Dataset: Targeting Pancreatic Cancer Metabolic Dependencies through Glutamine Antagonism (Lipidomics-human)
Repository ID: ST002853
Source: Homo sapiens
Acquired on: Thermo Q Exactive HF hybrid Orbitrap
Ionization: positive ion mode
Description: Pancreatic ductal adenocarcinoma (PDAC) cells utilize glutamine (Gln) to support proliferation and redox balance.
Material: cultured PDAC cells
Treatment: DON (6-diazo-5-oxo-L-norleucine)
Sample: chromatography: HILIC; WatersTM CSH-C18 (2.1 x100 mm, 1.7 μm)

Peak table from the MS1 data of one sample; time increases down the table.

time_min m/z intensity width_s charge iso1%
7.01 126.0916 2.3e4 10 - -
7.01 263.1097 2.3e4 18 - -
7.03 174.0763 1.0e5 16 - -
7.03 250.0427 5.6e4 13 - -
7.03 121.5091 5.5e4 16 - -
7.03 244.0256 5.4e4 17 - -
7.03 159.0279 4.4e4 20 - -
7.03 445.1639 4.3e4 15 - -
7.03 145.0138 4.1e4 38 - -
7.03 147.9838 3.9e4 54 - -
7.03 77.7748 3.6e4 24 - -
7.03 77.7634 3.3e4 21 - -
7.03 228.2320 3.1e4 14 - -
7.03 158.0813 3.0e4 44 - -
7.03 121.4652 2.9e4 6 - -
7.05 77.7401 5.5e4 16 - -
7.05 121.4416 3.8e4 10 - -
7.05 195.0879 2.3e4 12 - -
7.07 132.0811 5.4e4 17 - -
7.07 177.1125 2.9e4 16 - -
7.12 86.0608 1.4e5 24 - -
7.12 228.0978 1.0e5 18 - -
7.12 202.9215 3.0e4 12 - -
7.12 155.1544 2.5e4 11 - -
7.14 126.0664 5.3e4 32 - -
7.14 162.9293 4.0e4 12 - -
7.14 96.9579 3.7e4 12 - -
7.16 262.1645 3.5e4 26 - -
7.18 137.9840 3.7e4 13 - -
7.18 144.9510 3.3e4 16 - -
7.18 144.9277 3.1e4 15 - -
7.21 103.9558 7.7e4 88 - -
7.23 132.1286 1.2e5 5 - -
7.23 132.0742 1.2e5 8 - -
7.23 77.7612 4.0e4 5 - -
7.25 86.1113 9.6e4 5 - -
7.25 216.0584 2.7e4 8 - -
7.27 188.1283 1.2e5 18 - -
7.27 183.1129 9.9e4 15 - -
7.30 121.4647 6.4e4 5 - -
7.30 183.1857 4.3e4 30 - -
7.30 404.1479 3.6e4 12 - -
7.30 518.1906 2.9e4 15 - -
7.30 241.2100 2.6e4 22 - -
7.32 77.7631 5.5e4 7 - -
7.32 221.0918 4.9e4 21 - -
7.34 440.1477 1.7e5 43 1 27
7.34 107.9672 1.4e5 21 - -
7.34 77.7395 6.5e4 11 - -
7.34 225.9478 2.6e4 26 - -
7.36 121.5058 8.5e4 10 - -
7.36 121.4840 5.9e4 6 - -
7.36 77.7726 5.9e4 7 - -
7.36 121.5294 5.3e4 10 - -
7.36 121.4400 4.8e4 13 - -
7.36 296.0524 3.9e4 14 - -
7.36 432.2369 3.9e4 9 - -
7.36 77.7165 2.5e4 12 - -
7.36 349.0880 2.4e4 14 - -
7.36 121.4193 2.2e4 8 - -
7.39 422.1369 2.0e5 21 1 22
7.39 240.2068 1.7e5 37 - -
7.39 139.0891 1.3e5 7 - -
7.39 154.0839 1.2e5 18 - -
7.39 121.4624 1.0e5 6 - -
7.39 121.5067 1.0e5 7 - -
7.39 77.7615 8.5e4 7 - -
7.39 77.7387 8.4e4 6 - -
7.39 121.4635 8.3e4 11 - -
7.39 110.0353 6.4e4 19 - -
7.39 85.0291 5.9e4 6 - -
7.39 92.0946 5.9e4 7 - -
7.39 485.9429 5.4e4 8 - -
7.39 274.0705 5.1e4 13 - -
7.39 77.7275 4.8e4 10 - -
7.39 225.0293 3.8e4 11 - -
7.39 760.5838 3.8e4 21 - -
7.39 132.1237 3.5e4 14 - -
7.39 325.1093 3.4e4 18 - -
7.39 786.5990 3.2e4 21 - -
7.39 132.1566 3.1e4 13 - -
7.39 386.1200 3.0e4 17 - -
7.39 319.0539 2.9e4 26 - -
7.39 462.1297 2.8e4 20 - -
7.39 140.1252 2.6e4 17 - -
7.39 121.4961 2.6e4 13 - -
7.39 243.2066 2.5e4 37 - -
7.39 240.1519 2.5e4 35 - -
7.39 458.2006 2.3e4 7 - -
7.39 139.0499 2.3e4 24 - -
7.39 312.1104 2.3e4 9 - -
7.39 343.1728 2.2e4 11 - -
7.39 192.9444 2.2e4 19 - -
7.41 139.1484 1.5e5 7 - -
7.41 94.0657 1.3e5 85 - -
7.41 192.0654 9.3e4 17 - -
7.41 198.0874 7.1e4 13 - -
7.41 121.4857 6.8e4 13 - -
7.41 92.1267 6.3e4 12 - -
7.41 485.9525 6.3e4 23 - -
7.41 231.0739 5.6e4 14 - -
7.41 121.5323 4.7e4 14 - -
7.41 219.0975 3.2e4 18 - -
7.41 121.4963 2.9e4 55 - -
7.41 408.1021 2.9e4 18 - -
7.41 236.1490 2.8e4 19 - -
7.41 77.7674 2.4e4 12 - -
7.41 217.1065 2.3e4 37 - -
7.43 121.5080 1.0e5 7 - -
7.43 77.7623 9.5e4 9 - -
7.43 87.0940 9.1e4 16 - -
7.43 121.4646 9.0e4 9 - -
7.43 184.0030 8.2e4 16 - -
7.43 77.7737 6.2e4 9 - -
7.43 77.7284 6.0e4 8 - -
7.43 121.4418 5.7e4 8 - -
7.43 121.5297 4.3e4 8 - -
7.43 123.0408 3.0e4 11 - -
7.43 486.1282 3.0e4 12 - -
7.45 91.1075 1.5e5 17 - -
7.45 77.7628 9.1e4 5 - -
7.45 92.0950 6.8e4 16 - -
7.45 364.1383 2.8e4 13 - -
7.45 456.2039 2.8e4 13 - -
7.45 75.0319 2.5e4 12 - -
7.45 93.4797 2.4e4 33 - -
7.45 161.1010 2.3e4 14 - -
7.45 225.1961 2.3e4 23 - -
7.47 121.5102 9.8e4 4 - -
7.47 281.0849 9.6e4 17 - -
7.47 370.2327 6.7e4 18 - -
7.47 77.7747 6.5e4 19 - -
7.47 173.1286 6.0e4 14 - -
7.47 77.7299 5.4e4 7 - -
7.47 131.7420 5.4e4 14 - -
7.47 132.4637 4.8e4 13 - -
7.47 136.0756 4.5e4 18 - -
7.47 127.1231 4.2e4 35 - -
7.47 132.4350 3.9e4 17 - -
7.47 131.7433 2.8e4 16 - -
7.47 77.7581 2.7e4 33 - -
7.47 156.0415 2.5e4 18 - -
7.47 101.1078 2.4e4 49 - -
7.49 77.7631 1.1e5 5 - -
7.49 77.7401 9.0e4 9 - -
7.49 110.0716 8.2e4 30 - -
7.49 121.4868 8.1e4 13 - -
7.49 77.7745 7.6e4 7 - -
7.49 210.0794 6.4e4 19 - -
7.49 121.5311 6.1e4 10 - -
7.49 164.0707 3.5e4 19 - -
7.49 77.7179 3.5e4 8 - -
7.49 133.0856 2.4e4 21 - -
7.49 77.7858 2.2e4 23 - -
7.51 121.5096 1.3e5 6 - -
7.51 121.4653 1.2e5 7 - -
7.51 77.7407 9.7e4 16 - -
7.51 121.4882 8.2e4 7 - -
7.51 77.7296 6.0e4 9 - -
7.51 121.4437 5.8e4 6 - -
7.51 258.9909 3.6e4 12 - -
7.51 430.1850 3.5e4 11 - -
7.51 77.7522 3.2e4 4 - -
7.51 121.4214 3.1e4 9 - -
7.51 143.0397 2.3e4 16 - -
7.54 77.7639 7.9e4 9 - -
7.54 121.5322 5.1e4 15 - -
7.54 130.0231 5.0e4 15 - -
7.54 89.0555 4.6e4 15 - -
7.54 121.4991 3.3e4 43 - -
7.54 183.1858 2.3e4 10 - -
7.54 260.1070 2.3e4 18 - -
7.56 136.0637 2.0e5 14 - -
7.56 121.4670 9.6e4 6 - -
7.56 121.4893 7.2e4 6 - -
7.56 77.7413 7.2e4 5 - -
7.56 132.0816 6.0e4 10 - -
7.56 77.7757 5.9e4 7 - -
7.56 77.7300 5.7e4 14 - -
7.56 152.0318 2.3e4 15 - -
7.56 308.0906 2.2e4 44 - -
7.58 171.0765 1.0e5 15 - -
7.58 205.1208 9.2e4 18 - -
7.58 93.0453 6.8e4 18 - -
7.58 77.7645 6.5e4 6 - -
7.58 121.5123 5.9e4 6 - -
7.58 340.1173 2.8e4 16 - -
7.58 156.1126 2.6e4 14 - -
7.60 194.0847 1.4e5 61 - -
7.60 166.0975 6.8e4 38 - -
7.60 145.0496 6.1e4 15 - -
7.60 123.0555 4.2e4 19 - -
7.60 156.1117 2.3e4 19 - -
7.60 214.1800 2.2e4 57 - -
7.60 200.1393 2.2e4 37 - -
7.60 203.4330 2.2e4 18 - -
7.62 77.7621 7.1e4 5 - -
7.62 152.0568 6.0e4 16 - -
7.62 174.0139 4.5e4 14 - -
7.62 207.1242 3.4e4 53 - -
7.62 141.0658 3.0e4 19 - -
7.64 128.9537 1.2e5 10 - -
7.64 144.1020 9.6e4 30 - -
7.64 127.0616 9.5e4 17 - -
7.64 77.7398 8.2e4 11 - -
7.64 121.4637 8.0e4 10 - -
7.64 144.0657 5.0e4 15 - -
7.64 213.0942 4.1e4 27 - -
7.64 106.0867 2.6e4 55 - -
7.64 168.0899 2.3e4 17 - -
7.66 212.1514 1.2e5 11 - -
7.66 121.4869 5.7e4 9 - -
7.66 307.0435 4.8e4 14 - -
7.66 269.0875 4.1e4 18 - -
7.66 217.0684 2.7e4 10 - -
7.66 463.1596 2.6e4 14 - -
7.68 300.1208 2.3e4 8 - -
7.70 155.1544 6.9e4 31 - -
7.70 77.7406 4.8e4 6 - -
7.70 191.0486 2.7e4 18 - -
7.70 363.1171 2.4e4 17 - -
7.70 143.0816 2.2e4 25 - -
7.73 121.4664 1.2e5 6 - -
7.73 77.7413 5.8e4 6 - -
7.73 116.0709 5.0e4 24 - -
7.73 251.0676 4.3e4 26 - -
7.73 216.0584 3.8e4 13 - -
7.73 211.0690 3.2e4 14 - -
7.75 212.1497 1.2e5 20 - -
7.75 77.7640 9.8e4 9 - -
7.75 121.5114 8.3e4 13 - -
7.75 485.9608 5.6e4 15 - -
7.75 276.0680 2.9e4 46 - -
7.75 177.0693 2.3e4 17 - -
7.75 195.0555 2.2e4 19 - -
7.77 121.5101 1.2e5 10 - -
7.77 132.4631 4.2e4 17 - -
7.77 82.0524 2.5e4 20 - -
7.79 204.1768 7.4e4 6 - -
7.79 130.0866 7.3e4 23 - -
7.79 77.7761 6.4e4 5 - -
7.79 117.1026 4.1e4 18 - -
7.79 176.1136 3.7e4 16 - -
7.79 129.0660 3.5e4 42 - -
7.79 105.0452 3.2e4 37 - -
7.79 132.0840 2.9e4 18 - -
7.79 86.2872 2.6e4 17 - -
7.79 338.1553 2.3e4 14 - -
7.79 343.1732 2.3e4 10 - -
7.81 139.0891 1.4e5 10 - -
7.81 121.4913 8.8e4 10 - -
7.81 77.7759 7.8e4 10 - -
7.81 77.7319 7.0e4 8 - -
7.81 349.0885 4.3e4 8 - -
7.81 301.1427 4.2e4 13 - -
7.81 131.7703 3.7e4 16 - -
7.81 485.7896 3.2e4 26 - -
7.81 439.2543 2.8e4 10 - -
7.81 387.1526 2.6e4 13 - -
7.81 97.0653 2.6e4 24 - -
7.83 154.0840 1.5e5 16 - -
7.83 79.0424 1.2e5 17 - -
7.83 77.7425 9.8e4 12 - -
7.83 217.0819 7.9e4 18 - -
7.83 77.7663 7.2e4 6 - -
7.83 364.1514 6.2e4 18 - -
7.83 121.5149 6.0e4 15 - -
7.83 347.0911 5.3e4 9 - -
7.83 252.1186 4.8e4 16 - -
7.83 349.1867 4.5e4 16 - -
7.83 329.1415 4.1e4 17 - -
7.83 476.2011 3.5e4 10 - -
7.83 77.7535 2.8e4 27 - -
7.83 279.1587 2.4e4 43 - -
7.83 77.7687 2.2e4 37 - -
7.85 91.1075 2.0e5 17 - -
7.85 189.0871 1.9e5 17 - -
7.85 342.1694 1.5e5 16 - -
7.85 252.1017 1.2e5 24 1 14
7.85 77.7649 1.2e5 11 - -
7.85 77.7418 9.1e4 11 - -
7.85 121.4453 7.1e4 12 - -
7.85 432.2371 6.8e4 12 - -
7.85 121.5338 6.8e4 26 - -
7.85 197.1650 6.3e4 10 - -
7.85 75.0561 5.3e4 21 - -
7.85 115.0757 5.2e4 16 - -
7.85 146.1654 4.8e4 33 - -
7.85 132.4636 4.5e4 12 - -
7.85 172.0605 3.8e4 17 - -
7.85 454.2191 3.6e4 14 - -
7.85 132.4351 3.0e4 14 - -
7.85 82.0659 2.9e4 20 - -
7.85 211.0753 2.7e4 18 - -
7.87 80.0502 1.9e5 16 - -
7.87 133.0991 1.6e5 16 - -
7.87 106.0502 1.6e5 5 - -
7.87 74.0874 8.9e4 16 - -
7.87 373.2035 8.5e4 16 - -
7.87 197.1647 7.2e4 29 - -
7.87 77.7773 6.9e4 8 - -
7.87 121.5354 6.2e4 22 - -
7.87 133.1326 5.7e4 17 - -
7.87 131.7420 5.3e4 17 - -
7.87 156.0422 4.6e4 12 - -
7.87 325.1094 3.5e4 13 - -
7.87 336.1761 3.4e4 11 - -
7.87 121.5229 3.4e4 23 - -
7.87 456.2045 2.6e4 13 - -
7.87 327.1067 2.5e4 10 - -
7.87 258.0720 2.3e4 16 - -
7.87 191.1107 2.2e4 9 - -
7.90 139.1483 1.5e5 16 - -
7.90 121.4688 1.4e5 10 - -
7.90 212.1516 1.3e5 10 - -
7.90 121.5135 1.2e5 13 - -
7.90 248.1491 1.1e5 15 - -
7.90 121.4922 8.3e4 11 - -
7.90 140.0683 5.3e4 9 - -
7.90 183.0831 5.1e4 14 - -
7.90 121.4478 5.0e4 12 - -
7.90 257.1482 4.2e4 26 - -
7.90 468.1615 3.2e4 21 - -
7.90 293.1279 2.8e4 36 - -
7.90 86.1259 2.3e4 11 - -
7.92 134.0351 1.3e5 5 - -
7.92 77.7429 1.2e5 7 - -
7.92 77.7651 1.0e5 12 - -
7.92 121.4899 1.0e5 21 - -
7.92 92.0952 9.2e4 15 - -
7.92 77.7768 8.6e4 5 - -
7.92 127.0730 7.9e4 11 - -
7.92 77.7311 6.0e4 8 - -
7.92 257.0013 2.8e4 14 - -
7.92 100.0398 2.7e4 32 - -
7.92 77.7873 2.7e4 26 - -
7.94 118.0633 1.7e5 17 - -
7.94 199.2000 8.9e4 42 - -
7.94 127.0729 7.2e4 96 - -
7.94 176.0378 6.8e4 16 - -
7.94 77.7320 6.1e4 7 - -
7.94 115.1233 4.3e4 34 - -
7.94 77.7204 4.3e4 13 - -
7.94 119.0836 2.7e4 19 - -
7.94 278.6123 2.5e4 21 - -
7.94 281.1532 2.4e4 20 - -
7.94 75.0320 2.4e4 12 - -
7.96 86.1111 1.7e5 5 - -
7.96 121.4698 9.7e4 5 - -
7.96 227.0637 6.8e4 17 - -
7.96 339.0582 5.7e4 11 - -
7.96 280.1384 5.6e4 15 - -
7.96 159.0764 4.3e4 20 - -
7.96 205.0820 4.0e4 11 - -
7.96 262.1283 3.8e4 15 - -
7.96 121.4721 3.8e4 16 - -
7.96 319.0997 2.6e4 11 - -
7.96 384.1429 2.5e4 13 - -
7.96 270.3152 2.4e4 16 - -
7.96 77.7735 2.3e4 18 - -
7.96 361.0404 2.3e4 12 - -
7.99 70.0659 1.7e5 14 - -
7.99 212.0402 1.2e5 22 - -
7.99 192.0244 6.0e4 17 - -
7.99 170.0423 3.8e4 11 - -
7.99 203.1707 2.2e4 43 - -
8.01 88.0616 2.0e5 14 - -
8.01 88.0914 1.8e5 11 - -
8.01 133.0040 1.3e5 7 - -
8.01 83.0611 8.0e4 73 - -
8.01 89.0733 4.3e4 18 - -
8.01 121.5008 2.9e4 21 - -
8.01 365.2063 2.5e4 27 - -
8.01 121.4739 2.4e4 22 - -
8.01 166.1072 2.3e4 16 - -
8.01 77.7458 2.2e4 23 - -
8.03 150.0241 2.0e5 6 - -
8.03 121.5123 1.2e5 17 - -
8.03 121.4674 1.2e5 6 - -
8.03 77.7419 9.9e4 7 - -
8.03 77.7651 9.9e4 16 - -
8.03 190.0754 2.9e4 22 - -
8.03 186.1490 2.8e4 22 - -
8.06 172.0404 9.0e4 15 - -
8.06 485.9620 6.1e4 10 - -
8.06 213.1233 5.2e4 27 - -
8.06 105.0009 4.0e4 14 - -
8.06 115.0215 3.0e4 15 - -
8.06 109.0506 2.8e4 14 - -
8.06 93.0453 2.6e4 19 - -
8.06 149.6225 2.4e4 18 - -
8.06 234.0125 2.3e4 15 - -
8.08 151.0579 2.0e5 14 - -
8.08 138.0199 7.6e4 14 - -
8.08 77.7311 6.6e4 9 - -
8.08 77.7435 5.4e4 9 - -
8.08 104.0341 5.2e4 12 - -
8.08 121.0398 4.9e4 13 - -
8.08 161.0922 3.8e4 14 - -
8.08 193.1338 2.8e4 56 - -
